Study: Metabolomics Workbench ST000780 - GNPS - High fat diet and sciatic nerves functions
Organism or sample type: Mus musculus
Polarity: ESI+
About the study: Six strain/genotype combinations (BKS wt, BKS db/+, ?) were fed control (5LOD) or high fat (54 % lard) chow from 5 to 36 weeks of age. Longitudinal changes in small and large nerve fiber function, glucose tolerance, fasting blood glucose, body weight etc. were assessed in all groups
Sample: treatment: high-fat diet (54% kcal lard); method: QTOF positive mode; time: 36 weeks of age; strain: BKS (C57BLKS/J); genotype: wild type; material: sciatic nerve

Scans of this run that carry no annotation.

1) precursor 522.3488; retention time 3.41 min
* mz: 104.1094, int: 4
* mz: 116.9688, int: 12
* mz: 184.0745, int: 24
* mz: 195.0355, int: 63
* mz: 522.3566, int: 100

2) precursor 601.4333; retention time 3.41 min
* mz: 59.0631, int: 9
* mz: 133.0777, int: 1
* mz: 149.0767, int: 1
* mz: 195.0343, int: 1
* mz: 336.2931, int: 3
* mz: 413.3189, int: 23
* mz: 481.2048, int: 6
* mz: 481.2184, int: 3
* mz: 505.2726, int: 1
* mz: 525.3401, int: 1
* mz: 525.3749, int: 10
* mz: 539.1600, int: 2
* mz: 541.3262, int: 3
* mz: 543.2731, int: 3
* mz: 543.3756, int: 11
* mz: 543.4016, int: 5
* mz: 560.3306, int: 2
* mz: 599.5294, int: 2
* mz: 601.4362, int: 100

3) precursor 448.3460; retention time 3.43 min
* mz: 69.0353, int: 6
* mz: 126.0209, int: 16
* mz: 129.0544, int: 9
* mz: 147.0644, int: 7
* mz: 195.0355, int: 6
* mz: 196.0439, int: 4
* mz: 253.0881, int: 3
* mz: 254.0879, int: 7
* mz: 267.2649, int: 6
* mz: 355.0771, int: 10
* mz: 367.3286, int: 4
* mz: 367.3426, int: 10
* mz: 371.0994, int: 5
* mz: 390.0665, int: 3
* mz: 399.3276, int: 7
* mz: 413.3244, int: 94
* mz: 431.3365, int: 97
* mz: 448.3483, int: 100

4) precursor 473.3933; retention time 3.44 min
* mz: 59.0633, int: 3
* mz: 88.0768, int: 76
* mz: 116.9681, int: 5
* mz: 195.0366, int: 26
* mz: 237.0854, int: 6
* mz: 279.0921, int: 16
* mz: 351.2448, int: 6
* mz: 353.2374, int: 15
* mz: 371.2310, int: 3
* mz: 413.2593, int: 7
* mz: 473.3914, int: 100

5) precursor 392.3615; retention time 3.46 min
* mz: 57.0726, int: 6
* mz: 59.0625, int: 100
* mz: 113.0616, int: 16
* mz: 149.0231, int: 34
* mz: 150.0256, int: 18
* mz: 196.0439, int: 6
* mz: 271.9490, int: 5
* mz: 332.3005, int: 4
* mz: 375.1859, int: 3

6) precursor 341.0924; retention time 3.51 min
* mz: 59.0636, int: 8
* mz: 99.0087, int: 2
* mz: 117.0234, int: 2
* mz: 146.0602, int: 1
* mz: 152.0647, int: 3
* mz: 165.0723, int: 5
* mz: 166.0765, int: 3
* mz: 167.0884, int: 1
* mz: 171.0596, int: 1
* mz: 228.0857, int: 2
* mz: 228.0921, int: 4
* mz: 229.0433, int: 3
* mz: 323.2539, int: 6
* mz: 341.0971, int: 100

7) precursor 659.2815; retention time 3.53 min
* mz: 89.0633, int: 3
* mz: 133.0848, int: 8
* mz: 155.0989, int: 2
* mz: 177.1114, int: 7
* mz: 195.0402, int: 1
* mz: 259.0670, int: 1
* mz: 265.1780, int: 1
* mz: 301.0648, int: 1
* mz: 353.2074, int: 1
* mz: 449.7899, int: 1
* mz: 465.2105, int: 2
* mz: 515.3041, int: 2
* mz: 555.2244, int: 2
* mz: 555.2427, int: 1
* mz: 555.2686, int: 2
* mz: 574.3760, int: 13
* mz: 599.2808, int: 3
* mz: 637.3054, int: 2
* mz: 650.9601, int: 4
* mz: 650.9755, int: 3
* mz: 650.9883, int: 1
* mz: 659.2875, int: 100

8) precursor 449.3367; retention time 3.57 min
* mz: 59.0628, int: 98
* mz: 85.1015, int: 10
* mz: 116.9663, int: 18
* mz: 116.9796, int: 6
* mz: 129.0562, int: 14
* mz: 161.1322, int: 5
* mz: 195.0370, int: 30
* mz: 254.9996, int: 41
* mz: 255.0099, int: 13
* mz: 262.8312, int: 16
* mz: 272.9807, int: 9
* mz: 341.3131, int: 42
* mz: 342.3092, int: 51
* mz: 372.9884, int: 9
* mz: 388.9677, int: 5
* mz: 388.9936, int: 14
* mz: 408.3552, int: 11
* mz: 408.3648, int: 7
* mz: 414.3283, int: 42
* mz: 431.0063, int: 15
* mz: 432.3404, int: 99
* mz: 449.3420, int: 100

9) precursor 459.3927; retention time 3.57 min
* mz: 59.0627, int: 100
* mz: 83.0891, int: 6
* mz: 100.1128, int: 78
* mz: 101.1173, int: 25
* mz: 195.0409, int: 18
* mz: 217.0285, int: 11
* mz: 315.1860, int: 7
* mz: 323.2254, int: 47
* mz: 324.2262, int: 8
* mz: 325.2344, int: 45
* mz: 338.9708, int: 8
* mz: 346.9475, int: 7
* mz: 360.2992, int: 3
* mz: 371.1830, int: 44
* mz: 397.2653, int: 9
* mz: 398.9915, int: 7
* mz: 399.2608, int: 6
* mz: 441.2786, int: 6
* mz: 442.2590, int: 4

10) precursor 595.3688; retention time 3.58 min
* mz: 116.9685, int: 6
* mz: 195.0356, int: 86
* mz: 289.0696, int: 6
* mz: 401.1926, int: 100
* mz: 595.3740, int: 19

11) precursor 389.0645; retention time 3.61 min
* mz: 116.9687, int: 28
* mz: 134.9791, int: 4
* mz: 195.0364, int: 100
* mz: 371.0541, int: 20
* mz: 389.0631, int: 6

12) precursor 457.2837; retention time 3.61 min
* mz: 85.0288, int: 4
* mz: 323.2264, int: 100
* mz: 341.2367, int: 10
* mz: 396.9829, int: 4
* mz: 397.2613, int: 12
* mz: 457.2831, int: 70

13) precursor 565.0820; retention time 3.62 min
* mz: 116.9688, int: 4
* mz: 195.0359, int: 27
* mz: 310.9962, int: 4
* mz: 329.0062, int: 11
* mz: 353.0436, int: 5
* mz: 371.0529, int: 100
* mz: 565.0760, int: 16

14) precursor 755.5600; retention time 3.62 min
* mz: 126.0215, int: 5
* mz: 323.2264, int: 12
* mz: 337.2494, int: 6
* mz: 341.2456, int: 3
* mz: 355.2620, int: 8
* mz: 381.2990, int: 5
* mz: 397.2692, int: 9
* mz: 415.2702, int: 5
* mz: 462.2664, int: 22
* mz: 480.2765, int: 100
* mz: 498.2883, int: 48
* mz: 591.2936, int: 5
* mz: 663.5200, int: 15
* mz: 681.5276, int: 20
* mz: 738.5245, int: 27
* mz: 755.5630, int: 80

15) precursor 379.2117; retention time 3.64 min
* mz: 55.0590, int: 6
* mz: 57.0718, int: 10
* mz: 95.0880, int: 8
* mz: 101.0595, int: 6
* mz: 149.0231, int: 41
* mz: 156.1834, int: 5
* mz: 196.9411, int: 6
* mz: 214.9522, int: 22
* mz: 217.0221, int: 19
* mz: 249.0693, int: 15
* mz: 268.2709, int: 24
* mz: 270.2756, int: 7
* mz: 276.9654, int: 7
* mz: 279.0810, int: 12
* mz: 280.0953, int: 23
* mz: 286.2885, int: 5
* mz: 319.0026, int: 6
* mz: 342.3057, int: 9
* mz: 344.3123, int: 100
* mz: 361.3237, int: 12
* mz: 362.3255, int: 68
* mz: 379.2097, int: 14

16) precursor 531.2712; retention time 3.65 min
* mz: 119.0869, int: 31
* mz: 133.0630, int: 14
* mz: 149.0735, int: 4
* mz: 195.0364, int: 8
* mz: 390.3648, int: 15
* mz: 397.1983, int: 3
* mz: 397.2119, int: 18
* mz: 401.3102, int: 21
* mz: 401.3292, int: 9
* mz: 472.2563, int: 17
* mz: 513.3790, int: 7
* mz: 531.2747, int: 100

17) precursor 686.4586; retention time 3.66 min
* mz: 205.1256, int: 3
* mz: 219.1727, int: 6
* mz: 279.1216, int: 24
* mz: 310.3118, int: 8
* mz: 311.3133, int: 8
* mz: 335.1829, int: 8
* mz: 359.3118, int: 3
* mz: 360.3157, int: 1
* mz: 377.3471, int: 1
* mz: 415.1710, int: 2
* mz: 427.1774, int: 3
* mz: 445.1829, int: 45
* mz: 501.2455, int: 17
* mz: 557.3104, int: 6
* mz: 669.2235, int: 2
* mz: 686.4598, int: 100

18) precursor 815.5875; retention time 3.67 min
* mz: 323.2254, int: 26
* mz: 341.2346, int: 3
* mz: 397.2601, int: 10
* mz: 415.2720, int: 6
* mz: 457.2831, int: 100
* mz: 663.5199, int: 11
* mz: 681.5315, int: 11
* mz: 755.5678, int: 40
* mz: 815.5900, int: 81

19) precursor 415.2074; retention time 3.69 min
* mz: 130.9990, int: 2
* mz: 135.0783, int: 1
* mz: 155.0674, int: 1
* mz: 221.0897, int: 3
* mz: 235.0887, int: 1
* mz: 243.1398, int: 2
* mz: 261.1512, int: 3
* mz: 303.0815, int: 2
* mz: 323.2236, int: 13
* mz: 415.2086, int: 100

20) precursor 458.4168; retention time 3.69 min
* mz: 100.1131, int: 35
* mz: 323.2286, int: 30
* mz: 324.2288, int: 100
* mz: 341.2281, int: 6
* mz: 342.2400, int: 11
* mz: 398.2686, int: 14
* mz: 441.3164, int: 5
* mz: 458.4122, int: 30

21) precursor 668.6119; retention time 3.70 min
* mz: 293.2908, int: 4
* mz: 309.6884, int: 4
* mz: 310.3087, int: 100
* mz: 323.2339, int: 6
* mz: 341.3114, int: 8
* mz: 488.3350, int: 14
* mz: 488.8445, int: 14
* mz: 489.3432, int: 16
* mz: 560.4096, int: 5
* mz: 636.0361, int: 4
* mz: 668.6194, int: 8

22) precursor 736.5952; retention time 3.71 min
* mz: 245.1588, int: 5
* mz: 267.2684, int: 6
* mz: 268.2722, int: 7
* mz: 323.2256, int: 8
* mz: 341.3049, int: 28
* mz: 342.3091, int: 35
* mz: 343.3108, int: 22
* mz: 359.3159, int: 36
* mz: 360.3193, int: 56
* mz: 361.3218, int: 35
* mz: 376.3420, int: 19
* mz: 377.3455, int: 32
* mz: 378.2899, int: 100
* mz: 378.3475, int: 22
* mz: 378.7896, int: 4
* mz: 415.2707, int: 6
* mz: 557.4429, int: 91
* mz: 557.9448, int: 6
* mz: 736.5968, int: 14

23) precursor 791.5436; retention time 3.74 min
* mz: 323.2254, int: 23
* mz: 341.2380, int: 3
* mz: 397.2614, int: 12
* mz: 415.2734, int: 11
* mz: 433.2369, int: 9
* mz: 489.3045, int: 2
* mz: 606.5417, int: 1
* mz: 663.5179, int: 20
* mz: 681.5311, int: 29
* mz: 755.5669, int: 33
* mz: 791.5442, int: 100

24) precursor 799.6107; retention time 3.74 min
* mz: 175.0433, int: 7
* mz: 307.2451, int: 4
* mz: 323.2289, int: 5
* mz: 355.8721, int: 4
* mz: 399.2925, int: 17
* mz: 423.2938, int: 6
* mz: 440.9827, int: 12
* mz: 441.3047, int: 100
* mz: 441.9846, int: 3
* mz: 665.5547, int: 27
* mz: 721.5856, int: 6
* mz: 739.5920, int: 87
* mz: 799.6065, int: 60

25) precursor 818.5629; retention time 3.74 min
* mz: 323.2247, int: 16
* mz: 397.2598, int: 8
* mz: 460.2560, int: 71
* mz: 681.5309, int: 2
* mz: 755.5662, int: 6
* mz: 756.5714, int: 4
* mz: 818.5620, int: 100

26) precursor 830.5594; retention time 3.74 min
* mz: 205.9973, int: 3
* mz: 338.2008, int: 18
* mz: 341.3037, int: 12
* mz: 412.2388, int: 12
* mz: 430.2461, int: 4
* mz: 454.2526, int: 11
* mz: 460.2591, int: 4
* mz: 472.2585, int: 63
* mz: 678.5063, int: 14
* mz: 696.5054, int: 19
* mz: 697.5181, int: 4
* mz: 752.5313, int: 24
* mz: 770.5400, int: 100
* mz: 830.5635, int: 42

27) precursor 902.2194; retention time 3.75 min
* mz: 323.2228, int: 11
* mz: 397.2592, int: 10
* mz: 663.5167, int: 5
* mz: 690.5623, int: 49
* mz: 690.6069, int: 4
* mz: 691.5837, int: 10
* mz: 723.0688, int: 100
* mz: 723.5657, int: 18
* mz: 755.5618, int: 12
* mz: 755.5977, int: 8
* mz: 840.5235, int: 3
* mz: 902.2200, int: 20

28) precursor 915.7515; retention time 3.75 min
* mz: 378.2886, int: 45
* mz: 557.4412, int: 100
* mz: 557.9410, int: 5
* mz: 736.5927, int: 28

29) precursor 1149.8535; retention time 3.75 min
* mz: 663.5184, int: 4
* mz: 681.5294, int: 4
* mz: 755.5665, int: 16
* mz: 791.5449, int: 100
* mz: 1149.8540, int: 12

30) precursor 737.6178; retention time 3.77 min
* mz: 245.1592, int: 5
* mz: 268.2718, int: 5
* mz: 323.2263, int: 8
* mz: 341.3051, int: 13
* mz: 342.3083, int: 24
* mz: 343.3113, int: 20
* mz: 344.3138, int: 8
* mz: 359.3168, int: 16
* mz: 360.3193, int: 31
* mz: 361.3219, int: 30
* mz: 362.3245, int: 14
* mz: 376.3424, int: 8
* mz: 377.3459, int: 17
* mz: 378.2891, int: 57
* mz: 378.3488, int: 18
* mz: 378.7911, int: 93
* mz: 379.2916, int: 49
* mz: 379.3511, int: 8
* mz: 415.2731, int: 5
* mz: 557.4437, int: 19
* mz: 557.9443, int: 79
* mz: 558.4465, int: 100
